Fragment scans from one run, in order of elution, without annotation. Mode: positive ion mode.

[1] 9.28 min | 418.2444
# M/Z	relative abundance
360.8394	100
123.0806	5

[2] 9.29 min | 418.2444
# M/Z	relative abundance
401.2979	100
402.2241	39
363.2326	26
359.1288	17
331.1644	14
383.2725	14
361.2998	11
275.2117	10
373.4081	9
375.3118	7
127.1068	7
233.1459	6
149.1657	6
384.2542	6
289.2357	6
123.1337	5
293.0898	5
357.3432	5
269.2978	5
337.2248	5
377.3966	5
251.2642	5
342.2694	5
137.0912	4
167.1482	4
247.0725	4
265.2790	4

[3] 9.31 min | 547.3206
# M/Z	relative abundance
529.4648	100
530.3350	55
487.2563	26
417.3347	22
459.3991	18
489.3727	17
528.5547	16
512.3823	13
538.7265	12
501.3698	11
511.4967	10
503.3682	10
359.2129	6
433.4725	6
447.2341	5
357.2383	5
363.3418	5
389.2778	5
269.2368	4
431.3218	4
281.2384	4
309.2239	4

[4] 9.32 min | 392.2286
# M/Z	relative abundance
375.1988	100
374.3078	86
113.1275	35
357.1962	31
99.0691	24
280.2160	22
149.0843	20
157.1580	19
97.1227	15
123.1444	14
101.1231	14
279.1762	12
150.0209	12
332.2203	12
373.2693	11
262.1158	11
167.0890	10
169.1689	10
111.1402	9
356.2919	9
384.3532	9
243.2965	9
349.1719	8
334.3135	8
127.1426	8
329.2968	8
131.1715	8
141.1564	8
325.3124	8
341.3162	8
346.3363	7
139.1848	7
291.1885	7
137.0975	7
333.3824	7
125.1400	6

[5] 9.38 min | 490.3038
# M/Z	relative abundance
473.3427	100
474.2900	34
482.8738	29
431.2754	24
403.1409	17
472.7159	15
455.3748	13
433.2356	13
361.3231	12
417.3020	12
445.3232	11
456.3121	11
391.2246	10
447.2812	8
435.2749	7
291.2852	6
333.0699	6
252.2940	5
303.1209	5
377.2345	5
243.1145	5
415.1959	5
317.1921	5
285.2440	5
293.2232	4
427.3927	4
371.1685	4
393.0493	4

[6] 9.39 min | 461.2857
# M/Z	relative abundance
443.2213	100
444.2428	48
401.1869	24
303.1746	19
403.2133	17
155.1643	16
141.1660	15
289.2184	14
426.2466	13
405.3006	11
307.2183	10
329.2114	9
361.2797	9
415.1888	8
387.2093	8
452.4173	7
373.2289	7
123.0698	7
291.1785	7
255.1932	6
384.2923	5
410.3965	5
321.1472	5
99.1040	5
425.3556	5
293.2209	4
363.0994	4

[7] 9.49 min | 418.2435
# M/Z	relative abundance
360.8394	100

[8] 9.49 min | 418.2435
# M/Z	relative abundance
401.2768	100
402.1963	23
359.1852	21
363.1834	19
361.3446	12
373.3097	12
375.3107	12
275.1564	10
331.2703	10
127.0596	9
384.1398	8
383.2390	8
123.1171	7
360.6654	7
377.1561	7
345.1951	6
279.1516	5
291.1455	5
319.1736	5
299.2904	4
235.1308	4
261.1226	4
249.2333	4
357.2818	4
293.2969	4

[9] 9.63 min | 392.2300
# M/Z	relative abundance
375.2296	100
374.2654	90
113.0729	34
280.2467	31
157.1127	31
357.2230	26
148.9925	25
99.0426	22
123.1407	20
278.9387	19
332.1630	13
262.2661	12
101.1267	12
167.0352	11
329.2653	11
150.0670	11
384.2440	10
170.9742	9
195.1782	8
115.1524	8
356.3970	8
373.4187	8
252.0414	7
127.1474	7
333.2371	7
179.0592	6
109.0786	6
341.0987	6
169.1957	6
139.0538	6
153.0761	6
331.3335	6
305.2193	6
181.1355	5
178.0691	5
185.1840	5

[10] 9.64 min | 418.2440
# M/Z	relative abundance
401.2846	100
402.3220	27
363.3100	18
359.1230	16
361.3149	13
383.3648	12
275.1348	10
373.3482	9
289.2372	7
331.3479	7
375.2217	6
384.2050	6
342.2225	6
391.3623	6
377.3249	5
149.1869	5
357.1883	5
113.1396	5
261.1564	5
293.3021	5
195.1592	5
193.1060	5
249.2943	5
271.1504	4
127.1113	4
347.2189	4
335.2505	4
279.1499	4

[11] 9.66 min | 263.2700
# M/Z	relative abundance
132.1469	100
245.1806	29

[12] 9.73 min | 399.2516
# M/Z	relative abundance
299.1607	100
199.0507	14
399.2523	13
381.1952	9

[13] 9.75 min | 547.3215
# M/Z	relative abundance
529.4905	100
530.4078	55
487.3724	25
417.3589	18
512.3536	18
489.3367	16
459.2870	14
503.3222	12
538.7933	12
528.5566	11
511.1902	11
501.5399	7
475.4014	7
485.4782	6
303.1519	6
309.2921	6
473.3181	6
488.5934	5
471.3789	5
169.1565	5
361.2153	5
401.2191	5
453.4433	5
461.2862	5
377.3288	4
433.2779	4
486.7696	4
505.4356	4

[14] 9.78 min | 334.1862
# M/Z	relative abundance
316.2363	100
317.2185	91
97.0896	43
101.0621	39
171.1292	35
156.9963	28
169.0963	28
99.0794	26
113.1002	21
167.1432	20
299.1829	20
109.1274	20
155.0690	15
215.1541	14
203.1469	14
123.1306	13
149.1265	13
298.1372	11
85.0942	11
139.0367	11
260.1791	10
220.1729	9
275.0393	7
131.1480	7
204.1548	7
274.1066	7
271.1923	7
143.1467	6
163.1281	6
141.1752	6
178.1421	6
288.1526	6
187.2248	5
259.1855	5
257.2218	5
263.1789	5

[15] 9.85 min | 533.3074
# M/Z	relative abundance
515.3486	100
524.9448	72
516.3203	51
475.2690	30
473.2115	26
497.3729	20
403.3305	20
445.4354	16
487.3527	14
498.4068	11
457.4115	9
471.4053	9
474.0338	8
419.2920	8
385.2480	7
489.3629	7
343.2152	6
501.2989	6
375.3205	6
459.3456	6
347.2103	6
528.0012	5
429.2523	5
401.3368	5
492.9677	5
181.1246	5
363.2712	5
137.1221	5
433.3110	5
417.4455	5
286.2201	5
491.1613	5
237.1508	5
413.2829	4
387.3578	4
415.8532	4

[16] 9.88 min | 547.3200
# M/Z	relative abundance
529.4830	100
530.3179	77
417.3538	31
528.8572	26
489.2012	25
487.4253	24
459.3214	19
512.4069	17
511.5201	15
485.4186	13
503.3167	10
538.9862	8
501.3932	8
471.2939	8
415.2980	8
475.2196	8
123.0957	8
339.3083	7
470.3383	7
211.1337	7
473.3429	6
341.1982	6
373.4599	6
327.1975	6
447.2742	6
389.3401	6
443.2524	5
486.8085	5
453.1654	5
359.2513	5
303.1904	5
401.2905	5
383.1612	5
195.1271	5
251.1472	5
331.2671	5

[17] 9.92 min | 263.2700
# M/Z	relative abundance
132.1170	100
245.1653	27

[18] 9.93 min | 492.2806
# M/Z	relative abundance
474.4406	100
475.3055	70
362.2111	40
457.2553	32
473.4214	27
483.5445	24
432.2915	23
123.0475	18
157.0885	15
113.1011	15
111.0641	12
434.2351	12
456.3604	10
248.1653	9
425.3568	8
361.2902	8
415.2197	8
431.3303	7
319.2826	7
404.3032	7
126.9899	6
243.1052	6
214.9574	6
345.2804	6
448.3381	6
446.3994	5
349.2972	5
429.4247	5
141.0946	5
125.1023	5
392.2802	5
121.1268	5
477.2639	5
169.2000	4
308.3106	4
139.0745	4

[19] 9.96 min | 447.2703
# M/Z	relative abundance
431.2314	100
430.3211	40
413.2343	34
169.0100	24
318.1679	23
290.1709	22
141.1396	21
99.0848	17
115.0364	16
289.1214	15
123.1028	12
157.2026	12
429.6748	11
97.0331	11
371.1933	10
403.2258	10
204.1006	9
101.1330	8
388.2969	8
111.0967	8
187.0887	8
113.0776	8
397.3981	7
243.1749	7
109.0990	7
412.3605	7
381.1481	7
439.7064	6
307.2552	6
125.0884	6
402.2868	5
142.1761	5
301.2040	5
229.2024	5
155.1249	5
139.1606	5

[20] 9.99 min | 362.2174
# M/Z	relative abundance
345.2462	100
362.2210	100
344.2053	44
99.0716	19
113.0601	17
157.1065	15
327.0806	12
111.0697	10
302.2910	7
115.1246	7
232.2220	7
285.2602	7
123.1469	7
181.2220	5
141.1104	5
316.2316	5

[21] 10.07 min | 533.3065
# M/Z	relative abundance
515.3283	100
524.7896	63
516.2615	40
475.1235	29
473.3422	25
497.3679	20
403.2611	17
474.0099	15
457.3885	11
445.2135	10
498.3544	10
459.4369	8
471.4009	8
419.3301	8
487.4915	7
415.7293	7
429.3078	7
347.1016	6
492.8975	6
488.9989	6
360.2315	5
291.2296	5
361.1919	5
345.2693	5
327.2226	5
375.1712	5
525.4694	5
490.2556	5
263.2575	5
343.1515	4
221.1984	4
417.4335	4
253.0752	4
433.4116	4
211.1517	4
249.2390	4

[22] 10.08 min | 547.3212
# M/Z	relative abundance
529.4236	100
530.3465	71
487.2040	33
489.3524	30
417.2741	29
528.6281	17
459.3219	15
511.3876	14
473.3618	10
503.4207	10
501.5406	9
512.3335	8
309.2665	7
470.3082	6
357.2356	6
447.1259	6
373.2893	6
340.9032	6
345.2274	6
319.1641	6
513.3332	6
427.4466	6
123.1059	6
391.2685	6
433.3776	5
415.2205	5
488.1800	5
405.4599	5
169.1672	5
445.3502	5
269.2340	5
517.1276	5
313.1458	5
471.2074	4
219.1359	4
416.4634	4

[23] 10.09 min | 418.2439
# M/Z	relative abundance
360.8394	100
123.0805	6

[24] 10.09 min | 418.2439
# M/Z	relative abundance
401.2992	100
402.2972	35
363.1356	29
359.3395	15
360.9421	15
383.2786	13
400.4627	10
331.2927	10
384.2059	9
373.2612	9
275.2429	9
375.3930	8
123.1061	7
391.3880	7
357.3105	7
279.2552	6
355.1358	6
99.0493	6
374.7496	5
410.8174	5
345.2840	5
293.3223	5
289.1810	5
149.1379	5
317.3312	5
249.2010	4
319.3285	4
343.3086	4
342.3826	4
277.2585	4
361.8521	4

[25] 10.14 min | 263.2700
# M/Z	relative abundance
132.1449	100
245.1702	29

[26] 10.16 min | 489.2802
# M/Z	relative abundance
471.3694	100
480.9690	58
472.3991	40
429.2877	17
401.3603	15
431.3701	14
445.3343	10
377.3328	10
454.1948	9
443.4709	9
359.2215	8
453.1289	8
209.0761	6
123.1471	6
413.3959	5
357.1976	5
415.4951	5
412.3363	5
447.3035	5
283.2276	5
385.2552	5
427.4380	5
319.2350	5
169.1479	5
430.7243	4
425.4907	4
389.4425	4
455.1674	4
435.3795	4

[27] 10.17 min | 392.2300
# M/Z	relative abundance
375.2569	100
374.4214	67
357.2577	40
113.1374	31
280.0911	25
157.0556	24
99.1253	24
149.1079	22
97.0579	19
279.1908	17
111.1056	13
332.2073	12
262.1153	11
123.0950	11
334.1820	11
169.1743	11
329.1361	11
333.0623	10
149.9765	10
115.0237	10
356.3820	10
341.2527	9
127.1318	9
346.3264	9
95.0993	8
195.1451	8
101.1348	7
384.2690	6
261.2226	6
335.1544	6
264.1559	6
167.1463	6
209.1949	6
141.0400	6
347.1982	6
139.1358	6

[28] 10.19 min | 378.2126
# M/Z	relative abundance
361.2406	100
360.2644	69
99.0741	44
123.0472	36
115.0553	32
157.1273	32
248.2680	27
318.2502	23
141.1369	23
113.0465	19
111.1304	18
95.1053	18
101.1259	17
142.1632	14
343.3201	13
155.1628	10
183.1984	10
85.0925	9
301.2857	8
290.2656	7
321.2509	7
159.1608	7
319.3261	7
169.0640	7
314.2926	6
333.2892	6
369.1437	6
332.3897	5
123.9971	5
320.2556	5
129.1118	5
139.1278	5
131.1289	5
311.2841	4
112.0600	4
223.1133	4

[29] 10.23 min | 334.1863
# M/Z	relative abundance
317.1443	100
316.2184	79
101.0707	30
169.0915	28
171.1444	28
109.1432	26
157.1289	24
299.2247	24
149.0530	18
274.1639	18
113.1010	17
167.0836	16
141.0678	15
115.0882	15
111.1449	11
215.2447	10
204.1903	9
139.1537	9
151.0305	9
267.1188	8
276.2591	8
125.1317	8
187.1471	8
317.7748	7
260.3047	7
243.2036	7
164.1021	7
241.1407	6
219.1740	6
271.2562	5
127.1089	5
155.1048	5
203.2422	5
131.1210	5
159.1404	4
121.9770	4

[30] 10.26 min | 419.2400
# M/Z	relative abundance
360.8393	100

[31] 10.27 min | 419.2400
# M/Z	relative abundance
401.2507	100
402.2114	32
363.2149	23
359.1743	20
361.0457	15
384.2589	11
331.3088	10
383.3187	9
127.1622	8
289.1278	7
275.1389	6
233.1974	6
305.2029	6
361.9116	6
391.3548	5
99.1159	5
375.2790	5
235.1715	4
377.3684	4

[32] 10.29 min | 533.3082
# M/Z	relative abundance
515.4502	100
516.3135	48
524.8008	48
473.2477	28
403.2068	27
473.9846	20
474.8465	18
514.6503	18
445.2976	17
497.3900	14
475.4642	13
521.6563	12
457.2935	12
487.4444	12
525.4357	11
433.2347	11
498.3282	11
459.1531	11
343.1624	9
415.8751	9
489.3456	8
456.3870	8
345.1390	8
492.7942	7
417.3135	6
268.9914	6
387.3065	6
419.3269	6
501.3297	6
271.1743	6
371.1832	5
391.2821	5
389.3471	5
379.3066	5
429.2832	5
471.4099	5

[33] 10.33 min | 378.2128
# M/Z	relative abundance
360.2278	100
361.2590	53
115.0762	49
157.1624	31
111.1312	30
123.1147	30
113.1166	29
343.0935	23
248.2528	21
95.1078	17
141.1139	16
318.2976	14
137.1638	12
177.1580	11
320.2118	10
327.2768	10
151.1766	9
315.2011	8
318.9677	8
311.3192	7
159.0843	7
155.0791	7
312.1436	7
142.0562	6
169.1568	6
278.2263	6
231.1250	6
301.2248	6
273.0370	5
263.1671	5
287.3409	5
342.0540	5
334.3648	5
191.0850	4
181.1543	4
280.1628	4

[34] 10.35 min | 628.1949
# M/Z	relative abundance
611.4516	100
610.4947	50
371.0589	39
593.2180	38
223.0317	23
445.1076	19
609.2189	13
569.1182	11
497.2689	10
355.2936	9
570.3369	9
620.0050	8
439.2837	8
568.0588	7
495.2973	7
551.5331	7
311.3083	7
383.2125	7
539.2865	7
415.3011	7
507.3076	7
195.0865	7
339.0211	7
241.1364	7
389.2137	6
498.3472	6
293.0982	5
283.2756	5
309.1923	5
295.2334	5
565.3762	5
619.0220	5
592.2590	5
567.4002	5
221.1278	5
583.3150	4

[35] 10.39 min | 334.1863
# M/Z	relative abundance
317.2137	100
316.2405	49
101.1192	33
97.1320	32
169.0533	29
171.1472	29
115.0736	22
111.1160	21
113.0814	19
99.1179	18
187.1602	17
257.1608	15
149.1139	15
157.0896	14
274.1347	11
139.1614	11
109.0735	11
299.0788	10
215.1375	10
167.0435	10
141.1711	10
289.0681	9
271.0963	9
123.1164	8
155.1513	7
151.1862	7
183.0848	7
306.3475	7
298.3174	6
239.2135	6
276.0906	6
121.1005	5
165.0723	5
262.3210	5
220.1916	5
263.2253	5

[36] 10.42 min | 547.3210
# M/Z	relative abundance
529.3920	100
530.3672	58
417.2229	26
528.5645	25
487.1191	23
489.2964	21
459.2753	17
512.3108	17
511.3343	14
503.2560	14
471.2169	8
447.3469	7
269.0339	6
429.3466	6
389.3111	6
538.7878	6
343.2372	6
195.1378	6
227.1888	6
473.3136	5
325.1684	5
470.1725	5
361.2289	5
169.1539	5
449.1857	5
405.3556	5
385.3082	5
501.3806	5
355.1194	5
213.0550	5
485.4711	5
415.2271	4
357.0964	4
123.0296	4
353.1122	4
359.1697	4

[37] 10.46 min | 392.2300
# M/Z	relative abundance
375.1885	100
374.2819	72
113.0836	38
357.1751	37
157.1302	27
149.0759	26
99.0620	25
280.1742	25
97.0556	20
279.2509	19
115.1396	17
356.3794	14
262.1026	13
167.0769	12
332.2667	11
150.0786	11
123.1551	10
219.1405	9
341.1835	9
333.1844	9
111.1341	8
373.3308	8
334.1827	8
121.1001	8
141.0599	8
171.1707	8
384.1872	7
235.1224	7
243.1088	7
169.1502	7
329.3362	7
168.1105	6
195.0883	6
125.1149	6
305.1616	6
350.3035	5

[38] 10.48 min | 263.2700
# M/Z	relative abundance
132.1442	100
245.1796	27

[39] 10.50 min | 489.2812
# M/Z	relative abundance
471.3057	100
480.8280	51
472.2205	45
401.2288	21
429.1477	16
453.3625	13
359.1290	10
431.4707	10
454.1622	7
377.1994	7
461.4232	7
443.3561	7
415.3408	6
430.6830	6
385.1707	6
447.4264	6
357.1656	6
123.1219	5
283.2411	5
317.2090	5
389.4777	5
445.3126	5
369.2587	4

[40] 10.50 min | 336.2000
# M/Z	relative abundance
318.2047	100
164.1077	59
123.0807	57
318.2434	49
222.1492	37
141.0902	34
119.0845	34
275.9221	28

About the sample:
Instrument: LTQ Velos ETD
Sample: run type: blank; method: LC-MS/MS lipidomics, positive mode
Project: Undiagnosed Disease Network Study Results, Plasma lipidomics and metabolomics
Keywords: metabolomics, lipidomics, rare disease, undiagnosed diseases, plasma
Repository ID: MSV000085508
